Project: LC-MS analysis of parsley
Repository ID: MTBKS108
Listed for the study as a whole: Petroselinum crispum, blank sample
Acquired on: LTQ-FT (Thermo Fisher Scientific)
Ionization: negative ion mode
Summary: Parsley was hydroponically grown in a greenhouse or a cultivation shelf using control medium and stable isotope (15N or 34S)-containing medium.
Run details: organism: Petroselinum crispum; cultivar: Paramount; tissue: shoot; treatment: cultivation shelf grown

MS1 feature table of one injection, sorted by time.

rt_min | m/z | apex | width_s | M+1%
45.05 | 1124.1284 | 6.5e4 | 62 | -
45.05 | 1129.3303 | 5.6e4 | 17 | 83
45.05 | 1127.6514 | 5.5e4 | 62 | -
45.05 | 1122.3752 | 5.0e4 | 64 | -
45.05 | 1409.4280 | 4.5e4 | 13 | 71
45.05 | 187.8607 | 4.4e4 | 19 | -
45.05 | 1125.8870 | 4.4e4 | 62 | -
45.05 | 176.2517 | 3.9e4 | 15 | -
45.05 | 966.1322 | 3.9e4 | 65 | -
45.05 | 480.4942 | 3.6e4 | 63 | -
45.05 | 559.4540 | 3.5e4 | 65 | -
45.05 | 659.1842 | 2.9e4 | 26 | -
45.05 | 1061.4112 | 2.7e4 | 22 | 57
45.05 | 480.1733 | 2.5e4 | 63 | -
45.05 | 695.1401 | 2.3e4 | 23 | -
45.05 | 863.2857 | 2.2e4 | 24 | -
45.05 | 559.8893 | 2.2e4 | 65 | -
45.05 | 1107.3146 | 2.1e4 | 27 | -
45.08 | 1351.3861 | 1.1e5 | 17 | 83
45.08 | 1120.6269 | 6.9e4 | 63 | -
45.08 | 562.0761 | 6.7e4 | 65 | -
45.08 | 939.3173 | 6.4e4 | 19 | 42
45.08 | 829.2791 | 5.9e4 | 32 | 43
45.08 | 881.1904 | 5.7e4 | 17 | 47
45.08 | 673.2264 | 5.5e4 | 67 | -
45.08 | 690.9562 | 5.5e4 | 41 | -
45.08 | 881.2677 | 5.5e4 | 19 | 45
45.08 | 552.7717 | 5.1e4 | 32 | -
45.08 | 610.5713 | 4.9e4 | 67 | -
45.08 | 563.8378 | 4.8e4 | 65 | -
45.08 | 789.6640 | 4.2e4 | 30 | -
45.08 | 483.0748 | 4.0e4 | 68 | -
45.08 | 845.0855 | 3.2e4 | 70 | -
45.08 | 519.5896 | 3.0e4 | 65 | 66
45.08 | 450.5075 | 2.8e4 | 65 | -
45.08 | 963.2354 | 2.8e4 | 19 | -
45.08 | 345.4828 | 2.7e4 | 26 | -
45.08 | 1072.2888 | 2.7e4 | 13 | -
45.08 | 960.9711 | 2.7e4 | 56 | -
45.08 | 1295.3513 | 2.4e4 | 19 | -
45.08 | 939.3822 | 2.2e4 | 13 | -
45.08 | 419.1927 | 2.2e4 | 26 | -
45.08 | 368.5112 | 2.2e4 | 41 | -
45.12 | 1293.3426 | 1.1e5 | 21 | -
45.12 | 964.8366 | 9.1e4 | 68 | -
45.12 | 519.2148 | 8.8e4 | 67 | -
45.12 | 962.2560 | 8.2e4 | 67 | -
45.12 | 967.4310 | 7.9e4 | 67 | -
45.12 | 612.6507 | 7.3e4 | 68 | -
45.12 | 959.6891 | 7.1e4 | 63 | -
45.12 | 677.0269 | 6.2e4 | 66 | -
45.12 | 675.7555 | 6.2e4 | 63 | -
45.12 | 479.8532 | 3.6e4 | 63 | -
45.12 | 613.6956 | 3.6e4 | 56 | -
45.12 | 674.4885 | 3.4e4 | 65 | -
45.12 | 1354.0182 | 3.4e4 | 69 | -
45.12 | 562.5156 | 3.2e4 | 63 | -
45.12 | 453.1410 | 3.0e4 | 17 | -
45.12 | 481.7809 | 2.8e4 | 68 | -
45.12 | 961.2595 | 2.5e4 | 13 | -
45.12 | 325.1570 | 2.5e4 | 30 | -
45.12 | 992.1903 | 2.2e4 | 17 | -
45.12 | 819.2367 | 2.2e4 | 11 | -
45.15 | 1165.2934 | 6.3e4 | 13 | 58
45.15 | 875.3207 | 5.8e4 | 13 | 45
45.15 | 877.2783 | 4.1e4 | 11 | -
45.15 | 1107.2499 | 4.0e4 | 11 | -
45.15 | 603.1576 | 4.0e4 | 24 | -
45.15 | 1343.9031 | 3.6e4 | 65 | -
45.15 | 931.2544 | 2.9e4 | 13 | -
45.19 | 621.1468 | 9.5e4 | 11 | 26
45.19 | 1075.3703 | 8.5e4 | 11 | 55
45.19 | 933.3613 | 6.6e4 | 13 | 40
45.19 | 815.2530 | 4.6e4 | 13 | 48
45.19 | 747.2363 | 4.0e4 | 13 | -
45.19 | 937.3925 | 4.0e4 | 13 | -
45.19 | 993.1966 | 3.7e4 | 19 | -
45.23 | 1097.3016 | 8.5e4 | 9 | 61
45.23 | 695.1473 | 7.3e4 | 11 | -
45.23 | 959.3415 | 3.4e4 | 17 | -
45.23 | 973.3932 | 3.2e4 | 9 | -
45.26 | 431.1561 | 8.4e4 | 13 | -
45.26 | 549.2559 | 5.1e4 | 13 | -
45.26 | 1017.2895 | 3.4e4 | 13 | -
45.26 | 849.3413 | 3.3e4 | 11 | -
45.26 | 805.2782 | 3.3e4 | 13 | -
45.30 | 1362.8687 | 7.5e4 | 7 | -
45.30 | 605.1879 | 6.6e4 | 24 | 35
45.30 | 614.1818 | 5.4e4 | 51 | -
45.30 | 591.2661 | 4.6e4 | 13 | -
45.30 | 1227.4163 | 4.5e4 | 9 | 76
45.30 | 767.2979 | 4.0e4 | 9 | -
45.30 | 725.1569 | 2.8e4 | 9 | -
45.34 | 1051.2676 | 1.2e5 | 13 | 106
45.34 | 981.3265 | 1.1e5 | 19 | 52
45.34 | 1061.7994 | 8.8e4 | 7 | -
45.34 | 489.1978 | 5.8e4 | 16 | -
45.34 | 1061.2971 | 4.0e4 | 9 | -
45.34 | 560.7621 | 2.9e4 | 66 | -
45.34 | 1177.8517 | 2.6e4 | 11 | -
